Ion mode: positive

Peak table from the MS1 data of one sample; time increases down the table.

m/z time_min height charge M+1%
397.227 2.78 3.9e4 2 38
544.627 2.78 6.3e3 3 101
416.200 2.78 5.9e3 2 48
511.295 2.78 5.3e3 2 51
507.934 2.78 5.0e3 3 92
793.443 2.78 4.8e3 1 39
442.927 2.79 2.5e4 3 80
663.886 2.79 1.6e4 2 64
248.223 2.79 1.3e4 1 18
657.837 2.79 5.3e3 2 81
455.574 2.79 5.0e3 3 73
451.213 2.80 9.4e3 - -
446.260 2.80 5.7e3 - -
501.286 2.80 1.2e4 2 48
462.254 2.81 3.1e4 1 17
422.733 2.81 8.2e3 2 62
250.605 2.81 7.0e3 - -
447.597 2.81 6.7e3 3 69
447.928 2.81 5.4e3 3 45
433.981 2.82 3.9e4 2 52
434.233 2.82 3.7e4 - -
429.479 2.82 1.6e4 2 47
429.729 2.82 1.6e4 - -
590.954 2.82 1.5e4 3 102
866.953 2.82 1.3e4 2 95
469.258 2.82 1.3e4 - -
443.469 2.82 1.0e4 2 48
443.720 2.82 9.5e3 - -
434.733 2.82 7.0e3 - -
398.701 2.82 4.8e3 2 43
521.782 2.83 9.6e3 2 55
585.632 2.83 6.7e3 3 109
459.280 2.84 2.3e4 1 18
255.942 2.84 1.7e4 - -
497.234 2.84 9.5e3 - -
451.991 2.85 1.3e4 - -
451.741 2.85 1.3e4 2 51
601.985 2.85 1.1e4 3 115
585.811 2.85 9.5e3 2 74
255.945 2.86 1.6e4 - -
498.232 2.86 6.2e3 1 21
565.603 2.87 3.7e4 3 93
498.238 2.87 6.4e3 1 20
433.942 2.87 5.7e3 - -
847.899 2.87 5.0e3 2 94
594.615 2.87 4.9e3 3 94
434.193 2.87 4.6e3 - -
625.664 2.87 5.3e4 3 117
479.239 2.87 9.7e3 - -
478.986 2.87 9.5e3 2 66
638.315 2.87 9.4e3 3 103
454.239 2.87 9.2e3 - -
495.241 2.87 8.1e3 1 20
937.991 2.87 7.3e3 2 109
500.191 2.87 5.7e3 2 55
785.394 2.88 2.9e4 2 85
393.955 2.88 2.4e4 - -
470.252 2.88 1.9e4 - -
402.686 2.88 1.8e4 2 46
536.582 2.88 1.7e4 3 93
402.940 2.88 1.4e4 - -
804.369 2.88 7.1e3 2 81
490.286 2.88 5.9e3 1 20
474.908 2.89 1.6e4 3 88
360.187 2.89 9.9e3 3 65
539.778 2.89 8.9e3 2 53
531.792 2.89 5.4e3 2 57
562.626 2.90 1.2e4 3 85
444.277 2.91 8.2e3 - -
525.286 2.91 9.3e4 1 16
503.305 2.91 1.5e4 1 24
445.258 2.91 8.3e3 2 28
541.263 2.91 8.0e3 - -
445.006 2.91 7.9e3 2 53
553.326 2.91 6.1e3 2 57
522.334 2.91 5.4e3 - -
255.945 2.93 1.7e4 - -
572.818 2.93 7.3e3 2 53
212.118 2.93 5.6e3 - -
583.795 2.93 5.8e3 2 47
564.320 2.94 4.6e4 2 58
532.618 2.94 3.6e4 3 85
798.425 2.94 6.0e3 2 80
389.197 2.94 5.9e3 3 69
583.290 2.94 4.7e3 1 58
541.284 2.94 7.4e3 2 63
400.243 2.95 3.5e4 3 68
528.790 2.95 1.8e4 2 63
441.268 2.95 7.0e3 2 50
621.837 2.95 6.7e3 2 74
534.315 2.95 5.3e3 1 24
599.844 2.95 7.2e4 2 55
448.214 2.95 7.0e4 3 71
671.813 2.95 2.5e4 2 71
610.845 2.95 2.4e4 2 63
514.802 2.95 1.5e4 2 55
412.882 2.95 1.1e4 3 63
460.860 2.95 9.8e3 3 68
438.242 2.95 7.0e3 - -
539.264 2.95 6.1e3 - -
619.320 2.95 6.0e3 - -
690.784 2.95 5.2e3 2 75
345.897 2.95 5.0e3 2 31
571.827 2.96 5.5e3 2 41
569.313 2.97 7.8e4 1 18
547.332 2.97 1.2e4 1 23
606.844 2.97 1.1e4 2 58
585.287 2.97 6.8e3 - -
488.304 2.98 1.3e4 1 21
498.023 2.98 8.3e3 - -
493.262 2.98 5.6e3 1 24
441.181 2.99 7.0e4 1 15
463.165 2.99 1.8e4 1 16
377.183 2.99 1.5e4 1 16
497.772 2.99 6.3e3 2 91
468.968 2.99 4.8e3 - -
459.232 3.00 3.6e4 2 53
459.478 3.00 3.6e4 - -
442.183 3.00 9.7e3 - -
405.524 3.00 7.8e3 3 68
459.982 3.00 7.4e3 - -
468.715 3.00 5.9e3 2 45
611.968 3.00 1.7e4 3 108
436.752 3.00 1.3e4 2 74
446.297 3.01 5.4e3 - -
331.091 3.01 1.1e4 1 16
298.045 3.02 3.9e4 - -
215.923 3.02 2.9e4 - -
280.100 3.02 8.7e3 - -
318.879 3.02 8.5e3 - -
231.907 3.02 6.4e3 - -
151.035 3.02 6.2e3 - -
167.012 3.03 1.5e4 - -
613.341 3.03 5.6e4 1 20
255.945 3.03 1.8e4 - -
783.853 3.03 1.6e4 2 85
591.357 3.03 7.1e3 1 26
535.556 3.03 6.1e3 3 83
629.311 3.03 5.5e3 1 35
553.950 3.04 6.7e3 3 83
532.330 3.06 1.9e4 1 20
537.289 3.06 8.2e3 1 23
457.260 3.06 5.2e3 - -
457.007 3.06 4.8e3 2 63
194.156 3.06 4.8e3 - -
258.215 3.08 4.6e4 2 31
515.420 3.08 3.0e4 1 26
481.234 3.08 4.3e4 3 70
721.346 3.08 1.3e4 2 91
493.882 3.08 6.6e3 3 83
490.322 3.08 6.0e3 - -
558.275 3.08 5.9e3 3 90
817.936 3.08 5.6e3 2 91
627.645 3.09 6.7e3 3 88
370.664 3.09 5.2e3 2 35
657.365 3.09 4.0e4 1 24
556.989 3.09 7.1e3 3 93
318.195 3.09 6.5e3 - -
673.336 3.09 4.9e3 - -
635.381 3.09 4.7e3 - -
326.710 3.09 4.7e3 2 41
673.343 3.10 4.7e3 1 44
411.168 3.10 5.6e3 - -
442.757 3.11 1.0e4 2 55
443.007 3.11 9.7e3 - -
423.571 3.11 6.3e3 3 78
590.003 3.11 5.2e3 3 92
243.206 3.12 2.5e4 1 13
548.050 3.12 1.4e4 - -
547.799 3.12 1.2e4 2 80
651.324 3.12 1.1e4 3 101
519.304 3.12 6.8e3 1 30
730.062 3.12 4.8e3 3 137
576.359 3.12 2.3e4 1 22
470.761 3.13 6.6e4 2 54
489.733 3.13 7.6e3 2 55
581.312 3.13 7.4e3 1 31
326.825 3.13 6.0e3 3 51
680.359 3.13 4.8e3 1 33
912.497 3.14 5.5e3 1 48
475.730 3.14 5.2e3 2 50
701.392 3.14 3.4e4 1 23
273.166 3.14 1.5e4 1 15
348.722 3.14 1.2e4 2 32
340.209 3.14 8.3e3 2 37
351.200 3.14 5.5e3 2 32
717.370 3.14 5.1e3 - -
713.686 3.15 5.0e4 3 125
534.347 3.15 7.2e3 - -
545.254 3.15 9.1e3 2 35
545.004 3.15 8.2e3 2 73
726.337 3.15 6.4e3 3 111
239.088 3.16 1.6e4 - -
711.028 3.16 9.3e3 3 108
217.107 3.16 5.8e3 - -
260.185 3.16 5.5e3 - -
229.139 3.16 8.3e3 - -
919.129 3.16 5.2e3 - -
620.385 3.18 2.4e4 1 23
241.105 3.18 1.9e4 1 10
